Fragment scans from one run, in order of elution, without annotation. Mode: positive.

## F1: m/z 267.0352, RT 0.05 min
mz:
59.0319,61.0111,73.0474,75.0268,91.0578,211.0278,212.0708,225.0426,227.0218,229.0012,240.9474,247.0116,250.9708,251.0044,251.9749,252.9832,265.0203,267.0351
I:
3,3,100,3,97,5,3,7,11,40,5,7,5,8,3,27,19,20

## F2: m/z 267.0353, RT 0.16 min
mz:
73.0474,91.0579,227.0220,229.0013,247.0110,250.9725,252.9832,265.0208,267.0356
I:
100,95,13,39,10,6,27,26,37

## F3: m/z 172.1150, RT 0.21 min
mz:
73.0473,91.0577,172.1151
I:
28,38,100

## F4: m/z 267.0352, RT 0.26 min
mz:
61.0111,73.0474,91.0579,114.0734,211.0271,223.0269,225.0422,227.0226,229.0013,233.7656,240.9460,247.0126,248.9897,250.9697,251.0032,252.9834,265.0198,267.0353
I:
4,99,100,4,6,3,7,12,39,3,5,6,5,5,5,25,22,22

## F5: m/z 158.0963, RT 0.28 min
mz:
55.9351,63.0027,72.0815,72.9377,78.9976,84.9604,97.0081,106.9923,113.0598,116.9722,125.0027,128.9508,129.9949,146.9615,148.0185,153.0336,158.0965
I:
5,3,4,3,14,5,30,40,4,4,100,3,3,2,3,3,78

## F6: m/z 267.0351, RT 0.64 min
mz:
73.0472,91.0580,146.0259,215.8942,217.2742,229.0016,240.9458,243.8878,265.0202
I:
73,88,20,22,100,26,24,20,26

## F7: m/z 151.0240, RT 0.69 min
mz:
62.9012,67.0547,73.0471,81.0704,81.9451,93.0548,95.0493,105.0699,109.0650,109.1015,116.9661,117.9663,123.0809,131.9532,140.9826,151.0238
I:
12,17,22,30,20,18,18,23,22,21,23,47,23,30,22,100

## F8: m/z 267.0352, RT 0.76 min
mz:
59.9705,64.9385,73.0475,91.0579,128.1622,177.2288,217.1211,229.0013,240.9473,243.8890,252.9840,265.0190,267.0331
I:
13,14,92,100,21,15,90,29,19,24,19,23,24

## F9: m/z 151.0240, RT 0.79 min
mz:
81.9454,91.0574,95.0856,105.0707,109.0649,109.1013,117.9661,128.0196,131.9530,140.9821,144.9447,148.9760,151.0240
I:
17,15,16,12,30,16,40,19,26,17,13,13,100

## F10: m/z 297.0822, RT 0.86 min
mz:
73.0474,84.9599,91.0579,114.9616,162.9942,190.9887,200.9723,218.9837,219.0086,219.7597,225.0431,265.0186,266.9992,268.9827,274.0634,281.0511,283.0304,286.9948
I:
17,3,21,2,3,14,8,100,2,3,12,8,31,2,8,15,77,5

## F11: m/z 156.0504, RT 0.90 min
mz:
103.0244,115.0242,133.0346,138.0398,151.0451,156.0506
I:
2,12,100,3,62,68

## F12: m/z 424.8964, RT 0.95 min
mz:
80.9485,90.9771,220.9345,288.9221
I:
3,100,48,10

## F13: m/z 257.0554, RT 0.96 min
mz:
84.9602,86.9562,88.9530,106.9634,171.0066,173.0040,189.0171,191.0146,209.0252,214.0306
I:
12,3,100,10,3,33,10,97,15,4

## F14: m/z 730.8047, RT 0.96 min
mz:
80.9484,82.9455,90.9771,214.9175,220.9342,232.9279,250.9397,282.9048,288.9218,300.9164,334.9128,350.8922,352.8558,362.8853,370.8677,380.8971,412.8631,480.8487
I:
13,7,100,13,33,32,17,33,11,14,9,44,7,10,8,6,8,9

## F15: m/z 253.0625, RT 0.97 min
mz:
84.9602,102.9706,169.0112,187.0218,205.0324
I:
100,5,64,79,6

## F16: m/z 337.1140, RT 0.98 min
mz:
80.9483,84.9602,102.9705,169.0112,187.0218,205.0323,210.0381,253.0628
I:
3,43,3,64,100,11,2,8

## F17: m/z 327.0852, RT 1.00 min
mz:
74.9315,158.9824,176.9929,195.0035,243.0339,261.0444
I:
15,47,100,39,25,12

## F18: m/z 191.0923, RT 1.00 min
mz:
59.0610,74.9315,84.9601,88.9530,107.0411,112.9941,115.0187,115.0340,116.0168,116.0322,123.0407,124.0394,125.0373,133.0760,136.9934,137.0092,146.0144,176.9931
I:
3,23,4,22,100,4,7,10,6,7,5,35,26,3,5,6,9,14

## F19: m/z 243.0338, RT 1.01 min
mz:
74.9314,158.9824,176.9929,195.0035
I:
53,45,100,38

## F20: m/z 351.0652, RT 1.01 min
mz:
90.9771,171.0442,187.0216,190.9886,200.9729,218.9834,267.0134,285.0243
I:
4,13,2,5,13,100,5,60

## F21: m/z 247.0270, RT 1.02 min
mz:
74.9314,76.9284,78.9243,84.9601,102.9705,160.9792,162.9744,169.0112,178.9898,180.9851,187.0217,197.0003,198.9962,204.0013,205.0322
I:
3,36,29,54,5,9,32,11,37,100,22,22,51,3,2

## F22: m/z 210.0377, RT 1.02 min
mz:
84.9601,102.9705,169.0112,187.0217,205.0323
I:
100,11,14,42,6

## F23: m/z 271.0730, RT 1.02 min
mz:
74.9315,80.9484,82.9452,84.9602,101.9501,102.9705,107.0411,161.0047,169.0112,186.8282,187.0218,204.0123,204.8394,204.9657,205.0322,220.9816,222.8492,222.9759
I:
8,9,8,65,7,8,12,7,37,10,100,7,8,30,16,13,7,86

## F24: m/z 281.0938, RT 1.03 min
mz:
84.9602,112.9912,131.0016,149.0121,167.0226,197.0425,214.8673,215.0530,232.8779,233.0635,238.0688,250.8885
I:
4,41,76,68,11,33,3,100,5,12,4,2

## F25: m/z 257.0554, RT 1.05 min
mz:
84.9602,86.9562,88.9530,106.9635,171.0065,173.0041,189.0171,191.0146,209.0252
I:
13,3,100,6,5,45,8,78,9

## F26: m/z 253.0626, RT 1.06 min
mz:
84.9602,102.9705,169.0112,187.0217,205.0322
I:
100,5,58,73,6

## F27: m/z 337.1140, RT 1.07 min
mz:
84.9602,102.9706,169.0113,187.0218,205.0324,210.0379,253.0628
I:
54,3,81,100,10,2,8

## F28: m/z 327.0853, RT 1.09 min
mz:
74.9315,158.9825,176.9930,195.0036,243.0340,260.9594,261.0445,278.9699
I:
15,43,100,42,22,9,11,5

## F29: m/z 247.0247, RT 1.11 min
mz:
76.9285,78.9244,84.9602,102.9706,160.9792,162.9739,169.0113,178.9900,180.9846,187.0219,197.0005,198.9961,205.0324
I:
11,9,100,8,3,30,20,10,61,41,7,19,4

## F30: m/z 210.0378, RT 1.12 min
mz:
84.9602,102.9706,169.0113,187.0218,205.0325
I:
100,11,14,44,7

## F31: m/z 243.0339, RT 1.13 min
mz:
74.9315,158.9825,176.9930,195.0036
I:
55,38,100,44

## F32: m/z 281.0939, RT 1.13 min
mz:
112.9912,131.0016,149.0121,167.0226,197.0425,215.0530,233.0636,238.0692
I:
55,81,54,7,37,100,11,3

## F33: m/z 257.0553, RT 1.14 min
mz:
84.9602,86.9562,88.9530,106.9635,171.0064,173.0040,189.0171,191.0146,209.0252,214.0308
I:
13,3,100,7,5,47,9,83,9,2

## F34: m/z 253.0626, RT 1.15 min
mz:
84.9602,102.9706,169.0112,187.0217,205.0323
I:
100,5,61,76,6

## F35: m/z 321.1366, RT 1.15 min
mz:
84.9602,143.0121,143.0493,161.0227,169.0113,170.9555,171.0443,176.9932,179.0332,187.0219,189.0550,195.0037,221.9587,227.0636,236.9198,237.0852,256.8950,274.9057
I:
39,42,12,91,20,11,100,22,28,46,28,17,12,13,11,35,22,28

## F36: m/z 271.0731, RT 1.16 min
mz:
84.9602,102.9701,140.9937,142.9898,157.9825,159.0043,161.0041,169.0113,171.0440,187.0218,202.9941,204.9641,204.9919,205.0320,218.1910,220.9815,222.9768,258.9279
I:
66,7,4,4,8,4,9,38,5,100,4,4,7,18,5,5,14,3

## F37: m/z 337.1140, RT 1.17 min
mz:
84.9602,102.9708,169.0114,187.0219,205.0326,253.0630
I:
54,3,81,100,10,8

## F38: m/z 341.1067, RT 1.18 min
mz:
84.9602,88.9531,106.9638,169.0110,171.0065,171.0440,173.0041,187.0220,189.0171,190.9518,191.0147,205.0317,208.9621,209.0252,214.0301,232.9278,257.0553,274.9998
I:
19,40,3,5,10,4,40,14,21,6,100,3,10,17,4,3,9,7

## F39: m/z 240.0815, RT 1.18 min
mz:
71.9524,143.0495,144.0504,145.0465,146.0465,156.0317,162.0610,163.0573,164.0577,171.0447,172.0456,173.0413,174.0130,174.0424,190.0560,191.0520,192.0533,240.0837
I:
7,6,23,23,25,6,13,13,15,10,72,51,8,100,21,16,32,10

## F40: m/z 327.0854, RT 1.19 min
mz:
74.9315,112.9913,131.0017,158.9825,176.9930,186.9591,195.0037,216.9695,242.9492,243.0340,260.9595,261.0446,278.9697
I:
14,3,3,34,100,2,54,2,3,23,17,11,10

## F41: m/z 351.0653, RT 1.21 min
mz:
171.0443,190.9888,200.9729,218.9835,241.9993,256.9046,267.0131,285.0244,308.0403
I:
12,5,12,100,2,3,5,66,2

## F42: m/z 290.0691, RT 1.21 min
mz:
121.9664,139.9768,156.0034,157.9874,174.0140,175.9979,178.0386,206.0169,224.0281,242.0388,247.0440
I:
44,63,5,47,9,8,5,28,100,16,4

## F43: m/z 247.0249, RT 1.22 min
mz:
76.9285,78.9244,84.9602,102.9706,162.9737,169.0113,178.9899,180.9843,187.0218,197.0004,198.9956,204.0002,205.0324
I:
4,3,100,10,24,18,3,52,47,2,11,2,6

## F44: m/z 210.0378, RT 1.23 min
mz:
84.9602,102.9706,120.9808,125.9591,143.9697,161.9804,169.0112,187.0218,205.0325
I:
100,10,2,2,4,4,14,45,6

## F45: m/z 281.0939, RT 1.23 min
mz:
112.9912,131.0016,149.0121,167.0226,197.0425,215.0530,233.0635,238.0689
I:
45,74,54,8,35,100,13,3

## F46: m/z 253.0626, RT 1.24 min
mz:
84.9602,102.9706,169.0112,187.0217,205.0323
I:
100,5,62,79,7

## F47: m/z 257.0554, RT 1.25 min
mz:
84.9602,86.9562,88.9530,106.9634,171.0064,173.0040,189.0171,191.0146,209.0253,214.0306
I:
12,3,100,8,5,44,10,90,11,3

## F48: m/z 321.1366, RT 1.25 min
mz:
84.9602,143.0121,143.0494,161.0226,169.0112,171.0442,179.0333,187.0219,189.0550,221.9589,227.0633,230.9633,236.9208,237.0853,238.8842,256.8948,274.9054,292.9153
I:
51,42,11,100,26,88,32,61,22,15,12,11,9,33,10,28,35,9

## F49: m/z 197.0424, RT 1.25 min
mz:
56.9654,71.9524,112.9912,131.0016,149.0121,167.0226,172.0280,197.0425
I:
3,4,35,80,100,21,3,3

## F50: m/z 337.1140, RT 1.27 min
mz:
84.9602,102.9706,169.0112,187.0217,205.0324,253.0625
I:
42,3,72,100,11,8

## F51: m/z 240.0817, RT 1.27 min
mz:
84.9604,143.0498,144.0506,145.0466,146.0467,156.0315,162.0611,163.0570,164.0578,171.0444,172.0455,173.0414,174.0131,174.0426,190.0562,191.0520,192.0529,240.0839
I:
8,5,22,19,23,8,11,12,14,11,69,49,4,100,21,17,31,11

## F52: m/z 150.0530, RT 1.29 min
mz:
84.0126,85.0594,93.0178,99.0064,102.0230,108.0117,108.0275,116.0168,116.0315,117.0170,117.0319,125.0373,126.0226,126.0379,135.0432,150.0551
I:
6,7,22,2,7,16,3,5,2,97,28,6,18,100,6,2

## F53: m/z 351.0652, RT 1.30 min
mz:
171.0442,189.0550,190.9885,200.9729,218.9835,256.9041,267.0132,274.9130,285.0244,308.0405
I:
12,2,6,11,100,3,5,2,77,3

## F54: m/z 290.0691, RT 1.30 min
mz:
121.9664,139.9768,156.0033,157.9874,160.0283,174.0141,175.9980,178.0385,196.0489,206.0176,206.0347,224.0281,242.0388,247.0437
I:
41,59,4,47,3,9,8,8,4,26,6,100,18,4

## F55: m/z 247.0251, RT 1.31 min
mz:
84.9602,102.9706,162.9736,169.0113,180.9842,187.0218,198.9952,205.0323
I:
100,10,21,17,46,46,7,6

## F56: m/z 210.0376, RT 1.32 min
mz:
84.9602,102.9706,169.0112,187.0218,205.0325
I:
100,11,12,41,6

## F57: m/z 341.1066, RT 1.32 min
mz:
84.9602,88.9531,159.0276,169.0116,171.0069,171.0440,173.0040,187.0214,189.0168,190.9515,191.0147,207.0282,208.9621,209.0246,232.9283,250.9391,257.0570,274.9987
I:
23,38,3,7,9,3,35,16,21,11,100,3,17,15,6,4,7,7

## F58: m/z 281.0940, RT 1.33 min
mz:
112.9912,131.0016,149.0121,167.0226,197.0425,215.0530,233.0636,238.0691
I:
41,72,58,9,30,100,13,3

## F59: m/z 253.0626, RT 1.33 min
mz:
84.9602,102.9706,169.0112,187.0218,205.0324
I:
100,5,60,75,6

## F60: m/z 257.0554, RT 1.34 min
mz:
84.9602,86.9562,88.9530,106.9635,171.0064,173.0041,189.0172,191.0146,209.0253,214.0307
I:
13,3,100,8,4,38,9,83,11,3

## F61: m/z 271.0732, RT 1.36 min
mz:
84.9602,85.0591,140.9938,142.9898,156.9893,157.9829,158.9842,159.0049,161.0036,169.0113,175.9934,184.9836,186.9803,187.0219,202.9943,204.9913,205.0320,258.9290
I:
80,8,18,15,14,26,12,17,29,33,11,11,9,100,22,30,19,8

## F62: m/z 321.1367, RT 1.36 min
mz:
58.9612,84.9603,143.0121,161.0227,169.0114,171.0444,179.0331,187.0219,189.0552,221.9587,227.0639,237.0854,238.8849,255.0099,256.8951,274.9057,288.0516,292.9148
I:
8,36,48,100,17,37,29,44,13,10,10,16,8,9,22,25,20,8

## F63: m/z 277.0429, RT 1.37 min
mz:
66.0427,80.9456,84.9602,116.9664,144.9615,148.9883,182.0006,183.0072,197.9943,210.9527,211.0022,228.9610,277.0432
I:
32,3,7,6,3,5,6,21,6,9,100,5,4

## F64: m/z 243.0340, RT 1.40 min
mz:
74.9315,131.0017,149.0123,158.9824,176.9930,195.0036,200.0090
I:
57,2,2,21,100,74,3

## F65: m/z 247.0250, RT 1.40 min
mz:
84.9602,102.9707,162.9737,169.0113,180.9843,187.0219,198.9952,205.0324
I:
100,10,23,17,48,46,8,6

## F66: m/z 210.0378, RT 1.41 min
mz:
84.9602,102.9707,169.0114,187.0219,205.0324
I:
100,11,13,40,6

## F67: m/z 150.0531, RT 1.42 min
mz:
56.9655,84.0125,85.0594,93.0178,102.0230,108.0118,116.0167,117.0170,117.0321,125.0373,126.0226,126.0380,131.0017,135.0432
I:
5,6,25,22,8,15,5,91,28,6,19,100,4,7

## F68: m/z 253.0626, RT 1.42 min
mz:
84.9602,102.9706,169.0112,187.0218,205.0324
I:
100,5,55,65,5

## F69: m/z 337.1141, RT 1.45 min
mz:
84.9602,102.9706,169.0112,187.0218,205.0323,210.0375,253.0625
I:
42,2,69,100,10,2,9

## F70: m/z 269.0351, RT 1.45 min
mz:
66.0427,72.9377,84.9602,85.0593,89.9404,90.9481,107.9507,119.9490,125.9611,140.9938,156.9888,159.0043,174.9993,184.9836,202.9941,203.0387,220.9812,226.0101
I:
8,5,5,4,12,8,5,3,4,70,48,67,22,51,100,4,7,4

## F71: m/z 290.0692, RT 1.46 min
mz:
84.9602,121.9665,139.9768,156.0038,157.9874,160.0276,174.0140,175.9980,178.0388,196.0495,206.0178,206.0349,224.0281,242.0389,247.0441
I:
3,44,63,4,49,3,8,8,9,3,23,8,100,17,4

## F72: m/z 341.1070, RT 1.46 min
mz:
84.9602,88.9531,102.9707,169.0112,171.0072,171.0435,173.0043,187.0220,189.0176,190.9521,191.0148,206.9666,208.9624,209.0254,232.9277,250.9377,257.0563,275.0012
I:
30,40,5,7,9,4,40,21,23,17,100,4,25,13,6,4,7,9

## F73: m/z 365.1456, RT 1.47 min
mz:
84.9602,112.9912,131.0013,149.0123,187.0215,197.0430,214.8672,215.0530,219.8878,219.9085,232.8771,232.9284,233.0641,233.1058,250.8887,250.9382,251.1163,299.1458
I:
18,16,28,22,14,33,7,100,8,8,10,16,13,8,7,11,9,9

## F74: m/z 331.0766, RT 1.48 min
mz:
76.9285,84.9602,132.9030,162.9746,169.0112,178.9900,180.9853,187.0218,197.0001,198.9963,205.0319,245.0325,247.0257,250.9379,264.8932,264.9514,265.0367,282.9621
I:
12,67,30,28,34,53,76,100,33,42,18,10,21,11,20,41,11,19

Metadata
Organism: Rivularia sp.
Mass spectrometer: Q Exactive HF
Preparation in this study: Methanol extract or standards injected on Kinetex C18 micro-flow column (150x1 mm) with water/acetonitrile 0.1% formic acid gradient; post-column ammonium acetate make-up and chymotrypsin infusion; Q Exactive HF, positive mode.
Material: cyanobacterial biofilm crude extract
Dataset: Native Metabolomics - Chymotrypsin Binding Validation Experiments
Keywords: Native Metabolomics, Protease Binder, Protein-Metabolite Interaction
